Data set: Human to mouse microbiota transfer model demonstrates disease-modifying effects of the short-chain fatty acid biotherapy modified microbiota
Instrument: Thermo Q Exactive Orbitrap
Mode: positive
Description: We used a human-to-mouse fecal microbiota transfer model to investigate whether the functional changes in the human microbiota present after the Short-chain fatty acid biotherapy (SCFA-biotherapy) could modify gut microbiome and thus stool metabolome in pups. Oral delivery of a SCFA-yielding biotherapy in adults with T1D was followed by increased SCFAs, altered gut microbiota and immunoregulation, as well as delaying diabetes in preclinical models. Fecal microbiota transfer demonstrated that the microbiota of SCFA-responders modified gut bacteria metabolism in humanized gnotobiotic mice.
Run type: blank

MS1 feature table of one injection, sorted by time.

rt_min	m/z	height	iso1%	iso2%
16.80	321.0953	1.8e5	-	-
16.80	291.1639	1.2e5	-	-
16.80	266.1368	1.2e5	-	-
16.80	102.1278	1.1e5	-	-
16.80	182.1544	1.1e5	-	-
16.80	798.5929	7.9e4	-	-
16.80	352.2531	7.5e4	-	-
16.81	288.0770	1.0e5	-	-
16.81	129.1025	9.1e4	-	-
16.81	204.0886	8.3e4	-	-
16.81	187.1448	8.0e4	-	-
16.83	498.7240	1.4e5	-	-
16.83	149.1177	1.0e5	-	-
16.84	538.6714	1.3e5	-	-
16.84	94.9359	1.3e5	-	-
16.84	211.1446	1.2e5	-	-
16.84	138.9814	1.2e5	-	-
16.84	762.6374	1.1e5	-	-
16.84	114.1280	1.1e5	-	-
16.84	94.9234	1.0e5	-	-
16.84	470.7018	9.1e4	-	-
16.86	277.0960	1.5e5	-	-
16.86	345.1452	1.4e5	-	-
16.86	370.2318	9.9e4	-	-
16.86	211.1083	8.4e4	-	-
16.86	181.1341	8.0e4	-	-
16.86	120.1022	7.5e4	-	-
16.87	472.3227	1.5e5	-	-
16.87	132.0658	1.1e5	-	-
16.87	348.2580	8.8e4	-	-
16.87	413.1890	8.0e4	-	-
16.87	128.0821	7.5e4	-	-
16.89	340.3030	2.4e5	50	-
16.89	493.3013	1.4e5	-	-
16.89	94.9191	1.2e5	-	-
16.89	155.1295	1.1e5	-	-
16.89	174.1130	1.0e5	-	-
16.89	313.1764	8.1e4	-	-
16.91	102.0340	1.0e5	-	-
16.91	235.9037	8.7e4	-	-
16.92	189.1798	1.7e5	-	-
16.92	114.8933	1.4e5	-	-
16.92	642.6994	1.3e5	-	-
16.92	189.1605	9.3e4	-	-
16.92	878.5653	9.2e4	-	-
16.92	698.6393	9.1e4	-	-
16.92	130.1342	8.4e4	-	-
16.94	197.1291	1.1e5	-	-
16.94	125.0713	9.4e4	-	-
16.94	230.2230	8.1e4	-	-
16.94	390.2242	7.8e4	-	-
16.95	360.7401	1.6e5	-	-
16.95	106.0865	1.4e5	-	-
16.95	284.8381	1.2e5	-	-
16.95	862.5919	1.1e5	-	-
16.95	416.2394	9.9e4	-	-
16.95	679.4513	9.5e4	-	-
16.95	165.1027	8.8e4	-	-
16.95	240.1446	8.6e4	-	-
16.95	270.1815	8.3e4	-	-
16.97	340.7190	1.1e5	-	-
16.97	110.0603	8.5e4	-	-
16.97	514.6997	8.4e4	-	-
16.97	129.1026	8.3e4	-	-
16.98	238.1192	9.5e4	-	-
16.98	117.0660	9.0e4	-	-
16.98	160.8946	8.9e4	-	-
16.98	860.5947	8.2e4	-	-
16.98	101.9844	7.9e4	-	-
17.00	277.0829	9.7e4	-	-
17.00	242.1867	9.0e4	-	-
17.00	142.1229	8.5e4	-	-
17.01	272.1724	1.9e5	-	-
17.01	536.6749	1.8e5	-	-
17.05	370.2317	1.1e5	-	-
17.05	262.1441	1.0e5	-	-
17.05	212.1232	8.5e4	-	-
17.05	706.7086	7.7e4	-	-
17.05	97.9947	7.6e4	-	-
17.06	230.1867	1.1e5	-	-
17.06	220.8904	1.0e5	-	-
17.06	319.2064	1.0e5	-	-
17.08	293.1811	1.1e5	-	-
17.08	266.1238	1.1e5	-	-
17.08	114.1280	7.8e4	-	-
17.08	844.6176	7.5e4	-	-
17.09	213.1239	9.5e4	-	-
17.11	212.1169	1.9e5	-	-
17.11	444.7969	1.3e5	-	-
17.11	308.2185	7.8e4	-	-
17.12	340.1906	2.5e5	38	-
17.12	212.0617	1.6e5	-	-
17.12	340.3407	1.6e5	-	-
17.12	227.1389	1.3e5	-	-
17.12	453.2387	1.1e5	-	-
17.14	333.1657	1.1e5	-	-
17.14	182.1545	1.1e5	-	-
17.14	744.6644	9.9e4	-	-
17.16	178.1232	1.3e5	-	-
17.16	314.2082	1.0e5	-	-
17.16	226.0843	8.0e4	-	-
17.17	149.1177	9.0e4	-	-
17.17	291.1638	8.8e4	-	-
17.17	274.1405	8.8e4	-	-
17.17	313.1762	7.9e4	-	-
17.17	242.1867	7.9e4	-	-
17.19	247.1284	1.2e5	-	-
17.19	270.1817	8.9e4	-	-
17.19	268.1911	8.8e4	-	-
17.19	280.1653	8.1e4	-	-
17.19	462.8516	8.1e4	-	-
17.22	214.1190	9.8e4	-	-
17.22	420.7518	9.7e4	-	-
17.22	202.8929	9.1e4	-	-
17.22	679.4514	8.4e4	-	-
17.23	320.2190	1.2e5	-	-
17.23	131.1295	1.0e5	-	-
17.23	284.1978	9.4e4	-	-
17.23	722.6846	9.4e4	-	-
17.23	233.1558	7.8e4	-	-
17.23	204.0885	7.7e4	-	-
17.25	340.1917	1.8e5	-	-
17.25	340.3163	1.4e5	-	-
17.25	212.1121	1.3e5	-	-
17.25	702.4957	9.6e4	-	-
17.25	197.1292	8.6e4	-	-
17.25	293.0907	8.1e4	-	-
17.25	120.1022	8.0e4	-	-
17.25	163.1334	7.5e4	-	-
17.27	274.8589	2.0e5	-	-
17.27	302.5657	1.4e5	-	-
17.27	340.7190	1.3e5	-	-
17.27	440.7501	9.1e4	-	-
17.27	246.1818	8.0e4	-	-
17.27	240.1445	7.5e4	-	-
17.28	520.6992	1.7e5	-	-
17.28	382.7957	1.3e5	-	-
17.28	293.1807	1.2e5	-	-
17.30	121.9665	8.9e4	-	-
17.30	218.1870	8.4e4	-	-
17.30	165.1029	8.2e4	-	-
17.31	340.2266	2.3e5	-	-
17.31	178.1067	1.1e5	-	-
17.31	215.1761	7.8e4	-	-
17.31	522.6960	7.5e4	-	-
17.33	146.0928	1.7e5	-	-
17.33	340.2048	1.2e5	-	-
17.33	338.8078	1.1e5	-	-
17.33	544.7528	9.2e4	-	-
17.33	228.2326	8.6e4	-	-
17.33	155.1072	7.5e4	-	-
17.34	504.7254	1.6e5	-	-
17.34	340.3390	1.6e5	-	-
17.34	122.5474	1.1e5	-	-
17.34	453.2401	9.5e4	-	-
17.34	179.1074	8.5e4	-	-
17.34	424.7748	8.4e4	-	-
17.38	438.7518	1.9e5	-	-
17.38	102.0341	1.4e5	-	-
17.38	398.7637	1.4e5	-	-
17.39	366.8221	9.4e4	-	-
17.39	348.2578	9.3e4	-	-
17.39	184.0612	8.3e4	-	-
17.39	454.3813	7.5e4	-	-
17.41	161.0796	1.8e5	-	-
17.41	220.1337	1.3e5	-	-
17.41	314.2082	1.1e5	-	-
17.41	239.1498	8.9e4	-	-
17.41	240.1327	8.6e4	-	-
17.41	679.5727	7.7e4	-	-
17.41	390.2245	7.5e4	-	-
17.41	247.1296	7.5e4	-	-
17.42	280.1654	1.1e5	-	-
17.42	319.2061	8.3e4	-	-
17.42	358.8019	7.6e4	-	-
17.44	238.1444	9.9e4	-	-
17.44	212.0686	9.8e4	-	-
17.45	212.1762	1.6e5	-	-
17.45	212.1123	1.2e5	-	-
17.45	413.7913	1.2e5	-	-
17.45	382.7891	1.1e5	-	-
17.45	590.7798	9.4e4	-	-
17.45	393.3125	7.6e4	-	-
17.45	210.1132	7.5e4	-	-
17.47	422.7780	1.7e5	-	-
17.47	404.7786	9.5e4	-	-
17.49	218.0430	8.4e4	-	-
17.49	176.8684	7.5e4	-	-
17.50	166.0512	1.2e5	-	-
17.50	233.9154	8.3e4	-	-
17.50	268.1911	7.9e4	-	-
17.50	158.1181	7.7e4	-	-
17.52	252.8696	9.4e4	-	-
17.53	340.1809	2.1e5	-	-
17.53	212.0573	1.9e5	-	-
17.53	322.8331	1.2e5	-	-
17.55	574.8054	9.1e4	-	-
17.55	227.1992	8.5e4	-	-
17.57	136.9465	1.6e5	-	-
17.57	428.8224	1.1e5	-	-
17.58	352.2532	1.7e5	-	-
17.58	252.1591	7.4e4	-	-
17.60	102.0341	1.2e5	-	-
17.60	94.0453	1.1e5	-	-
17.60	306.8586	9.2e4	-	-
17.60	462.8505	7.5e4	-	-
17.61	488.7511	1.6e5	-	-
17.61	406.8043	1.6e5	-	-
17.61	292.8606	1.1e5	-	-
17.61	302.5656	9.8e4	-	-
17.63	146.9259	1.5e5	-	-
17.63	358.8320	1.2e5	-	-
17.63	366.8140	8.9e4	-	-
17.63	212.1226	8.6e4	-	-
17.63	236.0736	7.5e4	-	-
17.65	166.0461	2.3e5	-	-
17.65	270.1818	1.0e5	-	-
17.65	158.0971	9.9e4	-	-
17.65	342.8280	8.9e4	-	-
17.65	250.1895	8.4e4	-	-
17.65	253.1917	8.1e4	-	-
17.66	258.8850	1.5e5	-	-
17.66	285.2278	7.5e4	-	-
17.68	702.4966	1.1e5	-	-
17.68	125.0712	8.1e4	-	-
17.68	139.0238	8.1e4	-	-
17.68	291.2106	7.5e4	-	-
17.69	398.2295	1.3e5	-	-
17.69	166.1079	1.0e5	-	-
17.69	454.3815	7.6e4	-	-
17.71	340.3279	2.0e5	-	-
17.71	340.2041	2.0e5	-	-
17.71	212.1292	1.7e5	-	-
17.71	212.0683	1.7e5	-	-
17.71	340.8048	1.1e5	-	-
17.71	307.2134	9.5e4	-	-
17.71	308.2186	8.0e4	-	-
17.71	333.1662	7.6e4	-	-
17.73	324.8581	2.3e5	-	-
17.73	209.0693	1.7e5	-	-
17.73	227.1994	1.0e5	-	-
17.73	679.5726	7.6e4	-	-
17.73	312.8925	7.5e4	-	-
17.74	472.7759	9.5e4	-	-
17.74	215.1759	9.4e4	-	-
17.74	466.7633	8.5e4	-	-
17.76	212.1123	1.5e5	-	-
17.76	117.0661	1.0e5	-	-
17.77	340.3159	1.8e5	-	-
17.77	178.1232	8.4e4	-	-
17.79	275.1728	1.7e5	-	-
17.79	142.1230	8.9e4	-	-
17.79	273.2012	8.3e4	-	-
17.79	187.1448	8.0e4	-	-
17.79	280.1649	8.0e4	-	-
17.81	120.0658	1.1e5	-	-
17.81	213.1236	1.1e5	-	-
17.81	318.8433	9.4e4	-	-
17.81	294.2053	9.4e4	-	-
17.81	121.9665	8.9e4	-	-
17.81	288.1067	7.8e4	-	-
17.81	256.1656	7.8e4	-	-
17.81	171.1208	7.7e4	-	-
17.81	181.1342	7.7e4	-	-
17.81	127.0868	7.7e4	-	-
17.82	246.1815	1.1e5	-	-
17.82	158.1181	8.6e4	-	-
17.84	197.1292	1.2e5	-	-
17.85	152.1281	7.5e4	-	-
17.87	408.8294	1.1e5	-	-
17.87	216.1239	8.2e4	-	-
17.89	242.9110	2.3e5	-	-
17.89	102.1279	2.3e5	-	-
17.89	285.7430	2.1e5	-	-
17.89	290.8851	9.5e4	-	-
17.90	390.8302	1.4e5	-	-
17.90	319.2060	9.1e4	-	-
17.90	240.1446	9.1e4	-	-
17.90	288.0771	7.4e4	-	-
17.92	342.8585	1.4e5	-	-
17.92	222.1366	9.0e4	-	-
17.93	340.2943	1.8e5	-	-
17.93	340.3410	1.8e5	-	-
17.93	297.1448	1.2e5	-	-
17.93	286.1272	9.2e4	-	-
17.93	215.1759	8.9e4	-	-
17.93	182.1545	8.9e4	-	-
17.93	242.1867	7.9e4	-	-
17.95	340.1911	2.6e5	38	-
17.95	212.0619	2.0e5	-	-
17.95	212.1359	1.6e5	-	-
17.95	453.2397	1.1e5	-	-
17.95	212.1231	1.1e5	-	-
17.95	128.9489	8.9e4	-	-
17.95	236.0737	8.6e4	-	-
17.95	156.1136	8.5e4	-	-
17.97	250.8924	2.4e5	-	-
17.97	302.5656	1.3e5	-	-
17.97	180.1027	8.2e4	-	-
17.97	195.0661	8.2e4	-	-
17.97	150.0555	7.8e4	-	-
17.98	178.1068	8.4e4	-	-
17.98	326.2815	7.9e4	-	-
18.00	276.8865	1.6e5	-	-
18.00	227.1994	1.0e5	-	-
18.00	226.1809	7.8e4	-	-
18.01	117.0791	1.8e5	-	-
18.01	145.0975	1.4e5	-	-
18.01	227.1390	1.3e5	-	-
18.01	280.1648	9.7e4	-	-
18.01	456.8038	9.3e4	-	-
18.01	256.1544	8.2e4	-	-
18.03	179.1074	8.5e4	-	-
18.05	277.7316	1.6e5	-	-
18.05	164.0923	1.2e5	-	-
18.05	149.1177	1.1e5	-	-
18.05	187.9456	9.3e4	-	-
18.05	235.9134	9.0e4	-	-
18.05	360.1822	8.6e4	-	-
18.05	230.1756	7.7e4	-	-
18.05	268.1912	7.5e4	-	-
18.06	113.0712	9.1e4	-	-
18.06	313.1760	8.1e4	-	-
18.06	384.8149	7.6e4	-	-
18.06	226.1082	7.5e4	-	-
18.08	118.0501	9.0e4	-	-
18.09	416.2393	7.8e4	-	-
18.09	398.3256	7.5e4	-	-
18.11	100.1124	2.3e5	-	-
18.11	255.1904	9.5e4	-	-
18.11	131.1295	9.0e4	-	-
18.13	154.1091	1.7e5	-	-
18.13	103.1232	1.3e5	-	-
18.13	274.9108	9.0e4	-	-
18.13	348.2578	9.0e4	-	-
18.13	86.0966	8.0e4	-	-
18.14	265.1771	1.3e5	-	-
18.14	172.1701	1.1e5	-	-
18.14	143.0112	1.0e5	-	-
18.14	204.0885	8.9e4	-	-
18.14	240.1327	8.8e4	-	-
18.14	255.2186	8.2e4	-	-
18.14	679.4515	7.9e4	-	-
18.14	210.1128	7.9e4	-	-
18.16	212.1301	1.8e5	-	-
18.16	340.3293	1.8e5	-	-
18.16	307.2135	1.3e5	-	-
18.16	116.0970	8.8e4	-	-
18.18	308.8846	2.2e5	-	-
18.18	98.0714	1.7e5	-	-
18.18	228.1235	1.1e5	-	-
18.18	213.1237	1.1e5	-	-
18.18	368.8424	8.3e4	-	-
18.18	268.1173	8.2e4	-	-
18.19	326.8840	1.7e5	-	-
18.19	212.1125	1.1e5	-	-
18.19	230.2232	8.0e4	-	-
18.21	294.2190	1.1e5	-	-
18.21	187.1448	9.6e4	-	-
18.21	193.1343	8.5e4	-	-
18.22	340.2042	1.8e5	-	-
18.22	152.1131	1.1e5	-	-
18.22	240.1446	1.0e5	-	-
18.22	358.8801	1.0e5	-	-
18.22	359.7383	9.5e4	-	-
18.22	242.1867	9.0e4	-	-
18.22	199.1087	8.7e4	-	-
18.22	102.0341	8.2e4	-	-
18.22	184.0610	8.2e4	-	-
18.22	110.0602	8.1e4	-	-
18.22	327.9181	8.0e4	-	-
18.22	308.2189	7.4e4	-	-
18.24	260.9122	2.6e5	-	-
18.24	292.9091	2.0e5	-	-
18.24	165.0683	1.9e5	-	-
18.24	302.8690	1.2e5	-	-
18.24	434.8140	1.0e5	-	-
18.24	249.1582	7.8e4	-	-
18.26	472.3780	1.3e5	-	-
18.26	189.1720	1.1e5	-	-
18.26	178.1233	1.0e5	-	-
18.26	188.9421	1.0e5	-	-
18.26	187.9454	9.7e4	-	-
18.26	144.1023	8.1e4	-	-
18.27	236.8966	1.8e5	-	-
18.27	203.9564	1.8e5	-	-
18.27	374.8565	1.6e5	-	-
18.27	195.9751	1.3e5	-	-
18.27	211.1447	9.9e4	-	-
18.27	296.9189	8.0e4	-	-
18.27	540.7776	7.9e4	-	-
18.27	261.9465	7.6e4	-	-
18.29	254.1027	1.1e5	-	-
18.29	127.0869	8.2e4	-	-
18.29	682.5201	7.7e4	-	-
18.30	238.1919	1.0e5	-	-
18.30	332.2589	1.0e5	-	-
18.30	146.9260	9.7e4	-	-
18.30	454.8487	9.6e4	-	-
18.30	294.2052	9.1e4	-	-
